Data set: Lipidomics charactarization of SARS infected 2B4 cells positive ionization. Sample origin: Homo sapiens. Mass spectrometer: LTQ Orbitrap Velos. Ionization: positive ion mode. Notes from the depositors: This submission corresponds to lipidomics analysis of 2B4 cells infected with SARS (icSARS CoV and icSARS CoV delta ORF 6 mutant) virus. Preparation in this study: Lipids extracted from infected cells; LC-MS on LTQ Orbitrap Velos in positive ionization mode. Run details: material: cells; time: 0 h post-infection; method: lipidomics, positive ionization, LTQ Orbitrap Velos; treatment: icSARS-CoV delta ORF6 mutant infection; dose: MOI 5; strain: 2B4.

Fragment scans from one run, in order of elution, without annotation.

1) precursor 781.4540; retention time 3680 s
{"msms": [[407.3815, 100], [389.3794, 42], [764.4313, 26], [721.4884, 18], [339.9474, 14], [722.5826, 11], [763.7556, 10], [184.0091, 9], [392.2614, 8], [656.7178, 7], [657.6407, 6], [640.6143, 5], [393.2911, 5], [420.2623, 4], [627.5818, 4], [597.4776, 3], [421.3953, 3], [390.3185, 3], [762.8192, 3]]}

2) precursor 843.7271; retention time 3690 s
{"msms": [[183.9960, 100], [825.6979, 31], [681.7231, 17], [505.2400, 13], [459.2283, 8], [719.6543, 7], [658.6728, 3], [680.8370, 3], [785.6110, 3], [826.5538, 3], [185.0309, 3], [784.5223, 3], [720.7615, 2]]}

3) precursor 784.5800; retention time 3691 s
{"msms": [[184.0409, 100], [725.5527, 42], [724.5571, 12], [601.5491, 8], [643.5869, 6], [392.3025, 6], [599.6014, 5], [390.3659, 5], [766.7372, 4], [446.4586, 4], [741.6979, 3], [767.6133, 3], [185.0512, 3], [600.5897, 2]]}

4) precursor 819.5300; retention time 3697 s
{"msms": [[463.4304, 100], [183.9972, 98], [445.4345, 47], [634.6074, 16], [184.9946, 15], [802.5279, 15], [321.9251, 12], [678.6711, 12], [801.6732, 11], [695.7660, 9], [673.6423, 9], [800.7367, 9], [759.5291, 8], [760.5460, 6], [185.9718, 4], [481.2271, 4], [459.2683, 3], [547.5247, 3], [236.0230, 3], [548.5383, 3], [704.5402, 2]]}

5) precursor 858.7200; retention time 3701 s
{"msms": [[184.0000, 100], [696.7367, 74], [858.7275, 53], [601.4673, 28], [184.9926, 22], [282.9905, 16], [575.4524, 10], [799.6735, 10], [717.7579, 10], [673.5823, 9], [599.5051, 9], [771.5870, 8], [841.7377, 8], [840.5461, 8], [602.5377, 7], [576.4825, 6], [281.1203, 6], [474.3468, 6], [674.6743, 6], [577.5698, 5], [186.0471, 4], [600.7729, 4]]}

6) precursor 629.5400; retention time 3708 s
{"msms": [[341.2880, 100], [342.2808, 49], [343.2800, 28], [345.2469, 27], [271.2056, 13], [267.2762, 6], [611.6638, 5], [264.2880, 5], [289.2393, 5], [203.1930, 4], [269.2553, 4], [555.6304, 3], [612.5776, 3], [270.2271, 3], [163.0696, 3], [327.2146, 3], [189.1127, 3], [201.1153, 3], [175.0713, 3], [573.5112, 2], [395.3408, 2], [161.1653, 2]]}

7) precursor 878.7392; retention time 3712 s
{"msms": [[603.5571, 100], [579.4778, 69], [861.6749, 17], [819.6755, 16], [604.1711, 5], [580.1950, 2], [467.3464, 2]]}

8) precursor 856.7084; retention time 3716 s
{"msms": [[184.0143, 100], [715.6566, 12], [601.4654, 6], [575.4910, 4], [592.4684, 3], [838.7430, 3], [796.6513, 3], [281.1060, 3], [599.5065, 3], [769.4699, 3], [797.5891, 3], [839.6030, 3], [581.5307, 2]]}

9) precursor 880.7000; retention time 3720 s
{"msms": [[183.9949, 100], [605.5634, 56], [604.5691, 38], [581.5097, 33], [580.5103, 31], [739.6656, 24], [863.7245, 19], [821.6711, 19], [579.5336, 16], [603.5714, 12], [862.7390, 6], [594.5172, 6], [793.5238, 5], [607.6352, 5], [621.6064, 4], [820.8295, 4], [697.6966, 4], [606.4888, 2]]}

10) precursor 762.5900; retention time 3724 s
{"msms": [[184.0183, 100], [577.5353, 30], [185.0108, 21], [621.6395, 20], [185.9968, 9]]}

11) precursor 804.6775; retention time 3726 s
{"msms": [[184.0318, 100], [605.5864, 65], [745.5013, 20], [663.6750, 16], [746.5355, 6], [786.5737, 5], [619.6684, 5], [420.3055, 5], [621.5853, 4], [533.5241, 4], [185.0290, 3], [787.6295, 3], [547.5787, 3]]}

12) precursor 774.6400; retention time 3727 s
{"msms": [[184.0064, 100], [390.2502, 17], [633.5615, 12], [731.5344, 10], [385.2551, 6], [756.5881, 5], [184.8494, 5], [589.6267, 3]]}

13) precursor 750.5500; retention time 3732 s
{"msms": [[364.2276, 100], [390.2432, 72], [387.2624, 44], [732.5343, 35], [392.2748, 22], [361.2304, 19], [609.5499, 14], [359.2090, 8], [365.2552, 7], [184.0107, 6], [266.2496, 3], [386.2877, 3], [626.6750, 3], [366.2830, 3], [707.5140, 3]]}

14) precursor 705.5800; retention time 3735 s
{"msms": [[184.0285, 100], [687.6627, 15], [579.4099, 13], [185.0176, 7], [453.1839, 2]]}

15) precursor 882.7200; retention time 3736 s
{"msms": [[184.0325, 100], [197.0298, 78], [865.7322, 66], [741.7326, 51], [622.6013, 42], [823.7100, 25], [681.8002, 23], [795.6359, 20], [623.5424, 20], [283.0710, 15], [599.5377, 13], [185.0006, 12], [864.5018, 11], [601.5900, 10], [797.6856, 10], [306.0340, 8], [600.6639, 8], [477.5752, 7], [826.6025, 7], [847.5524, 7], [625.7017, 6], [609.5696, 6]]}

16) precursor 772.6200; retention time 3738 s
{"msms": [[184.0240, 100], [631.6016, 16], [729.5361, 13], [755.6608, 9], [600.6358, 4], [754.6697, 3], [184.9507, 3], [578.6185, 2], [713.5933, 2], [504.3369, 2]]}

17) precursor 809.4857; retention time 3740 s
{"msms": [[435.4331, 100], [417.4347, 44], [184.0152, 35], [749.5425, 35], [792.3129, 26], [750.5617, 22], [339.9746, 13], [625.6414, 6], [753.6602, 4], [537.5455, 4], [626.6512, 3], [185.0496, 3], [628.6398, 3], [538.4849, 3], [624.6960, 2]]}

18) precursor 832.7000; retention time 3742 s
{"msms": [[184.0144, 100], [691.6982, 61], [185.0089, 19], [773.5013, 18], [774.5841, 7], [706.6003, 6], [355.0429, 6], [815.7056, 5], [647.6868, 4], [690.7199, 4], [745.5823, 4], [814.7186, 4], [185.9784, 4], [633.7229, 4], [561.5955, 4], [649.5520, 4], [689.6573, 3], [575.6111, 2], [670.6931, 2]]}

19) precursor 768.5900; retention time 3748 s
{"msms": [[627.5432, 100], [183.9949, 30], [709.5319, 21], [628.2722, 3], [725.5303, 3], [495.4480, 2], [523.5221, 2]]}

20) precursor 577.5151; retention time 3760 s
{"msms": [[265.2205, 100], [239.1826, 53], [321.2377, 35], [247.2677, 19], [503.4823, 19], [237.1989, 10], [135.0594, 9], [151.0966, 8], [559.5353, 8], [165.1300, 8], [149.1140, 7], [313.2482, 7], [341.3126, 6], [521.5311, 6], [137.0866, 6], [569.0034, 5], [123.0767, 5], [121.1193, 5], [221.2654, 5], [267.2860, 4], [163.0869, 4], [219.1599, 3]]}

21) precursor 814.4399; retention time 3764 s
{"msms": [[814.4429, 100], [629.5811, 48], [184.0146, 39], [476.3957, 33], [392.2805, 18], [796.6865, 15], [420.2862, 10], [755.5278, 8], [423.3624, 7], [339.2646, 5], [673.5645, 4], [797.7264, 4], [795.8274, 4], [628.6054, 4], [448.3619, 3], [754.5933, 3], [184.9168, 3], [390.3643, 3], [364.2372, 2], [395.4023, 2], [726.4176, 2], [208.0371, 2]]}

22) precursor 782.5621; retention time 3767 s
{"msms": [[723.5177, 100], [184.0273, 28], [599.5277, 17], [724.5598, 4], [641.5717, 4], [408.3962, 3]]}

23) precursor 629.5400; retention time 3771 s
{"msms": [[341.2559, 100], [342.2724, 44], [343.2579, 26], [345.2505, 25], [271.2213, 11], [267.2132, 6], [611.4792, 6], [289.2143, 6], [612.5186, 6], [203.0675, 4], [555.5557, 3], [163.0815, 3], [573.5563, 3], [189.0640, 3], [269.2955, 3], [327.2669, 3], [264.2841, 3], [175.1258, 2], [145.1330, 2], [270.2504, 2], [201.1947, 2], [159.1520, 2]]}

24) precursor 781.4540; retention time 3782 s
{"msms": [[407.4119, 100], [389.3884, 49], [722.5017, 46], [721.5071, 39], [764.5292, 29], [763.7954, 21], [640.6003, 19], [184.0522, 18], [393.2870, 16], [340.0018, 13], [392.3777, 12], [627.5813, 11], [656.6243, 10], [421.3333, 10], [510.5672, 10], [509.5424, 9], [598.5168, 9], [657.7631, 9], [390.2740, 8], [420.3625, 7], [723.5918, 6], [536.4372, 6]]}

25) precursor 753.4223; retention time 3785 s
{"msms": [[392.2612, 100], [393.2421, 89], [379.3530, 62], [735.5521, 43], [361.3450, 40], [362.2518, 28], [736.5250, 23], [364.2744, 18], [612.6209, 18], [365.2600, 14], [390.2650, 11], [389.3268, 8], [339.9417, 8], [393.9090, 6], [710.5891, 6], [694.5219, 6], [482.5319, 5], [391.3354, 4], [709.5930, 3], [629.7064, 3], [655.5964, 3], [510.6707, 2]]}

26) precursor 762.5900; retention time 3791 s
{"msms": [[184.0071, 100], [577.5554, 27], [185.0015, 22], [186.0070, 9], [621.6071, 6], [762.5955, 3], [378.2690, 2], [744.6753, 2]]}

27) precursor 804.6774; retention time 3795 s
{"msms": [[184.0076, 100], [605.5833, 62], [745.4915, 16], [663.6640, 7], [619.5754, 6], [804.6842, 5], [786.5843, 4], [533.4707, 4], [420.2930, 4], [547.4763, 3], [621.6719, 3], [746.5444, 3], [185.0154, 3], [787.5859, 2]]}

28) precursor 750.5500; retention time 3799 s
{"msms": [[364.2430, 100], [390.2772, 72], [387.2764, 47], [732.5577, 33], [392.2585, 23], [361.2194, 17], [609.5476, 12], [184.0224, 7], [365.2467, 7], [359.2035, 6], [707.5324, 4], [626.6583, 3], [366.2662, 3], [185.0730, 3], [266.2789, 2], [363.2776, 2], [386.2368, 2]]}

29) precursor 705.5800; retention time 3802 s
{"msms": [[184.0071, 100], [579.3515, 13], [687.6074, 12], [185.0147, 6], [186.0228, 2]]}

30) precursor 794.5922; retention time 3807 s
{"msms": [[183.9979, 100], [653.5507, 81], [735.5237, 37], [523.4460, 22], [549.5717, 9], [521.5051, 8], [738.6594, 6], [670.6907, 6], [776.6649, 6], [614.7539, 5], [535.4849, 5], [611.5834, 5], [777.6804, 5], [495.3973, 4], [736.4841, 4], [457.2798, 4], [537.5466, 4], [551.5713, 3], [609.6614, 3], [648.6359, 3], [185.0378, 3], [459.3845, 3]]}

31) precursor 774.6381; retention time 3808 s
{"msms": [[184.0007, 100], [390.2664, 18], [731.5076, 17], [633.5968, 13], [774.6441, 6], [385.2535, 6], [756.5769, 6], [184.9214, 4], [589.5934, 3], [732.5043, 3], [757.5967, 2]]}

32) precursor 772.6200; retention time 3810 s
{"msms": [[183.9950, 100], [631.5767, 21], [729.4819, 20], [730.5776, 5], [600.4648, 4], [754.6783, 4], [755.6519, 4], [578.5729, 4], [713.5109, 3], [195.0176, 3], [433.3361, 2], [504.4143, 2], [649.6002, 2]]}

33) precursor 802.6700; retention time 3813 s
{"msms": [[184.0210, 100], [661.6316, 52], [603.5580, 28], [759.6511, 15], [784.8489, 10], [743.5569, 9], [617.6207, 9], [760.6151, 6], [785.7915, 4], [418.3755, 4], [185.1246, 3], [385.2196, 2], [619.6149, 2], [649.6630, 2], [481.5049, 2], [339.2941, 2]]}

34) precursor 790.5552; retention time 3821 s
{"msms": [[605.5864, 100], [184.0358, 15], [649.6009, 11], [521.4963, 4], [731.5511, 4], [773.7529, 3], [747.5414, 3], [519.4776, 3], [185.0202, 2]]}

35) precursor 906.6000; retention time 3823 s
{"msms": [[631.5714, 100], [579.4620, 63], [889.6765, 43], [183.9718, 29], [847.7669, 23], [607.6116, 20], [821.5669, 13], [605.7009, 12], [770.6865, 10], [633.5883, 8], [646.5880, 7], [754.6426, 6], [580.5336, 6], [651.7097, 5], [649.6516, 4], [624.5317, 4], [553.6341, 4], [765.7904, 4], [626.7020, 3], [609.9275, 3], [635.6263, 3], [467.3516, 3]]}

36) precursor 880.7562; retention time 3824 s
{"msms": [[184.0722, 100], [605.5464, 16], [111.0434, 5], [185.0803, 3], [579.4590, 3], [129.0537, 3], [124.9990, 2]]}

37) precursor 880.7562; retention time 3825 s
{"msms": [[605.5792, 100], [579.4900, 50], [863.6734, 20], [581.5035, 14], [553.4690, 4], [606.2725, 4], [184.0243, 2]]}

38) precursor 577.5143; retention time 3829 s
{"msms": [[577.5090, 100], [265.2024, 33], [239.1824, 18], [321.2472, 11], [503.5636, 7], [247.1815, 6], [237.2345, 4], [151.0789, 3], [559.5473, 2], [135.1334, 2], [165.1658, 2], [123.0380, 2], [313.2199, 2], [569.1946, 2], [341.3649, 2], [149.0662, 2], [163.0643, 2], [137.1235, 2], [560.5117, 2], [121.1162, 2], [521.5881, 1], [267.3174, 1]]}

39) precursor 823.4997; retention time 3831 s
{"msms": [[449.4410, 100], [184.0152, 62], [431.4628, 56], [550.6028, 37], [549.5247, 31], [551.5465, 29], [764.6108, 23], [763.5955, 23], [805.6913, 22], [806.5685, 21], [552.5742, 21], [682.6897, 15], [339.8962, 14], [804.9147, 12], [523.5190, 11], [524.4907, 10], [578.6243, 9], [638.6283, 9], [564.6685, 8], [184.9836, 7], [651.6065, 7], [642.8121, 7]]}

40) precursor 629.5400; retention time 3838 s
{"msms": [[341.2961, 100], [342.3012, 46], [343.3079, 26], [345.2505, 26], [271.1972, 8], [611.6335, 7], [267.2120, 6], [289.2162, 6], [163.1557, 4], [203.1689, 4], [555.5723, 3], [612.5853, 3], [270.2437, 3], [327.3429, 3], [269.1826, 3], [573.6261, 2], [201.1403, 2], [177.0881, 2], [215.2026, 2], [189.1192, 2], [145.0533, 2]]}

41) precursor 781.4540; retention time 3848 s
{"msms": [[407.3943, 100], [389.3749, 42], [722.4921, 42], [721.4831, 38], [764.4887, 27], [640.5710, 25], [763.7800, 23], [184.0120, 23], [392.2591, 19], [393.3198, 14], [510.4649, 13], [340.0153, 12], [627.6301, 12], [509.4847, 9], [421.3826, 9], [598.5948, 8], [524.5963, 8], [390.3687, 8], [420.2689, 8], [522.5416, 6], [536.5663, 6], [657.6757, 6]]}

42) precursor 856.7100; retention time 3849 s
{"msms": [[184.0180, 100], [581.5538, 39], [580.5602, 30], [839.7144, 23], [555.4608, 17], [554.4673, 13], [579.5599, 10], [769.5060, 9], [838.8116, 7], [797.6030, 7], [547.5352, 6], [715.6885, 6], [583.6265, 6], [537.4770, 5], [582.5613, 5], [553.5530, 4], [601.5601, 4], [585.5434, 3], [511.5573, 3], [673.5914, 3], [509.5370, 3], [770.5751, 3]]}

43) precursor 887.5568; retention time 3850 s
{"msms": [[283.0170, 100], [184.0721, 50], [605.5455, 20], [185.0762, 6], [265.0071, 5], [341.3042, 4], [627.5273, 3], [443.2521, 2]]}

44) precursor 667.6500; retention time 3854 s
{"msms": [[649.6591, 100], [314.2476, 16], [667.6561, 16], [313.1854, 14], [315.3224, 11], [543.6411, 8], [544.6364, 6], [611.5286, 5], [650.6268, 5], [283.2765, 3], [659.2048, 3]]}

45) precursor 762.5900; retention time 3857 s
{"msms": [[184.0013, 100], [577.5475, 30], [184.9836, 24], [186.0012, 9], [621.5997, 5], [378.2617, 3]]}

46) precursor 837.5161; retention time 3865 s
{"msms": [[463.4553, 100], [445.4661, 49], [820.4067, 13], [339.9850, 10], [652.5529, 6], [778.6407, 4], [464.1110, 3], [446.1900, 2]]}

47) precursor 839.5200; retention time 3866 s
{"msms": [[465.4719, 100], [463.4712, 100], [464.4923, 73], [654.5902, 64], [447.4879, 50], [445.4567, 49], [446.4772, 39], [780.6653, 35], [822.6318, 35], [779.6547, 34], [658.6799, 23], [564.5778, 16], [339.9831, 15], [821.8039, 12], [565.5413, 12], [341.9796, 10], [659.7648, 10], [676.7256, 9], [566.6154, 7], [184.0387, 7], [563.6104, 7], [653.6149, 7]]}

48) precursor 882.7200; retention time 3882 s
{"msms": [[865.8346, 100], [882.7266, 64], [183.9885, 59], [536.5187, 29], [622.5829, 27], [535.4786, 27], [537.5100, 26], [601.6493, 22], [623.5673, 21], [864.9483, 17], [283.0634, 12], [611.6187, 11], [795.5801, 10], [609.5593, 10], [823.7676, 9], [573.6050, 9], [581.6245, 9], [286.9254, 6], [847.8322, 6], [599.5971, 5], [637.5759, 5], [797.6964, 5]]}

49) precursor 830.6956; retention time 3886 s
{"msms": [[184.0308, 100], [689.6929, 68], [771.5792, 15], [813.7145, 10], [668.7482, 7], [549.5890, 5], [705.5948, 5], [812.7239, 4], [559.5563, 4], [509.4919, 3], [575.5219, 3], [647.6785, 3], [561.5967, 3], [772.5185, 3], [573.5749, 2]]}

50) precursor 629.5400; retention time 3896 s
{"msms": [[341.2730, 100], [342.2832, 37], [343.2880, 25], [345.2460, 24], [271.2278, 8], [289.2193, 7], [267.2159, 4], [203.1670, 4], [612.5192, 4], [611.5220, 4], [555.5507, 3], [327.3105, 3], [163.1350, 3], [269.2131, 2], [270.2841, 2], [173.0254, 2]]}

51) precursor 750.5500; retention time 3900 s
{"msms": [[364.2435, 100], [390.2808, 71], [387.2803, 42], [732.5756, 34], [392.2640, 23], [361.2511, 20], [609.5648, 13], [184.0026, 5], [365.3011, 5], [707.6109, 4], [359.3275, 4], [366.3345, 3], [626.7015, 3]]}

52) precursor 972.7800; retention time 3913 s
{"msms": [[955.8152, 100], [627.5560, 95], [626.5553, 83], [625.5729, 48], [624.5499, 15], [699.5587, 15], [651.5646, 13], [650.6337, 11], [698.5891, 9], [623.5361, 8], [628.5271, 7], [937.7915, 6], [313.2280, 6], [314.2577, 5], [629.6287, 4], [649.5807, 4], [339.2698, 4], [955.0098, 4], [311.2252, 4], [340.3198, 4], [673.6382, 3], [312.2132, 3]]}

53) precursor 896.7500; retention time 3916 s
{"msms": [[550.5283, 100], [879.7728, 93], [551.5067, 87], [549.5216, 35], [599.5256, 19], [597.5088, 12], [651.5523, 9], [625.5407, 8], [623.5339, 8], [650.5632, 6], [861.7586, 6], [596.5024, 5], [312.2272, 5], [311.2267, 5], [622.5355, 4], [601.6065, 4], [624.5631, 4], [313.2101, 3], [552.1965, 3], [293.1844, 3], [294.1961, 2], [595.5223, 2]]}

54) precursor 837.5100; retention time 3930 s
{"msms": [[463.4656, 100], [652.5845, 94], [778.6240, 60], [445.4572, 48], [184.0110, 20], [777.6274, 15], [781.8134, 11], [819.8615, 10], [651.5412, 10], [339.9217, 9], [565.6145, 9], [564.5020, 8], [820.5687, 8], [563.5700, 8], [537.4865, 7], [577.6237, 6], [538.5808, 5], [566.5422, 5], [551.5328, 4], [780.7899, 4], [779.6188, 3], [706.7023, 3]]}

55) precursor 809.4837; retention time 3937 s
{"msms": [[749.5106, 100], [750.5420, 80], [435.3947, 73], [183.9809, 70], [538.4930, 45], [417.4248, 40], [537.4911, 34], [536.4542, 22], [792.6885, 21], [791.8594, 19], [550.5074, 18], [564.4928, 16], [625.5690, 14], [549.5793, 13], [626.5540, 13], [535.5208, 11], [510.6014, 10], [551.5127, 9], [524.5318, 9], [552.5249, 9], [522.4689, 8], [629.6658, 8]]}

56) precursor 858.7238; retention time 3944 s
{"msms": [[841.7581, 100], [549.5085, 97], [184.0079, 82], [587.5212, 51], [559.5093, 36], [573.4986, 35], [561.5193, 32], [601.5341, 19], [613.5482, 18], [717.7104, 17], [603.5762, 16], [599.5314, 15], [823.8629, 15], [282.9531, 14], [589.5006, 13], [575.5311, 12], [535.5065, 11], [585.5076, 11], [563.6435, 9], [577.6550, 6], [799.6746, 6], [673.6429, 6]]}

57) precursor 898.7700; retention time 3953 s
{"msms": [[881.7745, 100], [550.5151, 23], [551.5200, 22], [577.5378, 14], [625.5524, 14], [627.5428, 13], [576.5338, 12], [599.5193, 12], [626.5538, 10], [653.5776, 10], [598.5134, 9], [549.5163, 8], [624.5497, 8], [652.5546, 7], [863.7651, 5], [882.4005, 4], [575.5576, 4], [313.2252, 3], [314.2445, 3], [597.5267, 3], [880.8909, 2], [623.5020, 2]]}

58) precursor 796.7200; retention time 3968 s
{"msms": [[551.5393, 100], [523.5190, 72], [550.5504, 72], [496.4967, 47], [522.5123, 46], [497.4894, 44], [525.5460, 44], [524.5203, 40], [579.5859, 27], [779.7534, 26], [549.5252, 19], [578.5745, 19], [495.4939, 18], [521.5004, 14], [184.0271, 9], [459.2958, 8], [655.6488, 8], [737.5833, 8], [537.5259, 4], [577.6028, 3]]}

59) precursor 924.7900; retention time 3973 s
{"msms": [[907.8032, 100], [576.5508, 17], [577.5339, 17], [605.5600, 14], [625.5299, 14], [604.5529, 13], [651.6246, 11], [624.5593, 11], [603.5461, 10], [627.5688, 8], [602.5662, 7], [650.5466, 7], [653.5338, 6], [626.6309, 5], [889.7910, 5], [575.5474, 5], [652.5837, 4], [906.6463, 3], [601.5024, 3], [623.6369, 2], [314.2332, 2], [579.6036, 2]]}

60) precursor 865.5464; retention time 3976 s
{"msms": [[491.5070, 100], [473.5020, 57], [848.4037, 13], [339.9930, 11]]}

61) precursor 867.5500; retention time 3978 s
{"msms": [[493.5114, 100], [491.5203, 72], [475.5156, 53], [492.5195, 48], [473.5126, 46], [474.5190, 33], [850.4335, 26], [782.5890, 23], [339.9635, 13], [808.7813, 8], [341.9764, 7], [340.9713, 5], [849.2496, 5], [807.7007, 4], [494.1516, 2]]}

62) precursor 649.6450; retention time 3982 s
{"msms": [[393.3544, 100], [375.3482, 89], [337.2791, 59], [239.1555, 58], [297.1943, 50], [183.1525, 38], [253.2556, 38], [267.2241, 36], [169.0926, 36], [211.2284, 35], [197.1541, 35], [225.1635, 34], [155.0749, 31], [631.6546, 27], [141.0774, 24], [281.2999, 18], [295.2102, 15], [593.4540, 14], [127.1096, 14], [632.6207, 13], [257.1343, 11], [339.3350, 9]]}

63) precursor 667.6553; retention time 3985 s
{"msms": [[544.5488, 100], [543.5706, 97], [649.7363, 94], [611.4722, 78], [659.3206, 39], [650.4761, 24], [327.3418, 23], [474.2897, 16], [313.3729, 15], [283.1994, 12], [610.5422, 10], [638.9903, 10], [563.6758, 9], [311.2589, 9], [569.7870, 9], [341.8786, 9], [622.7625, 9], [609.3319, 8], [439.4586, 8], [184.1202, 8], [631.6768, 8], [621.7208, 7]]}
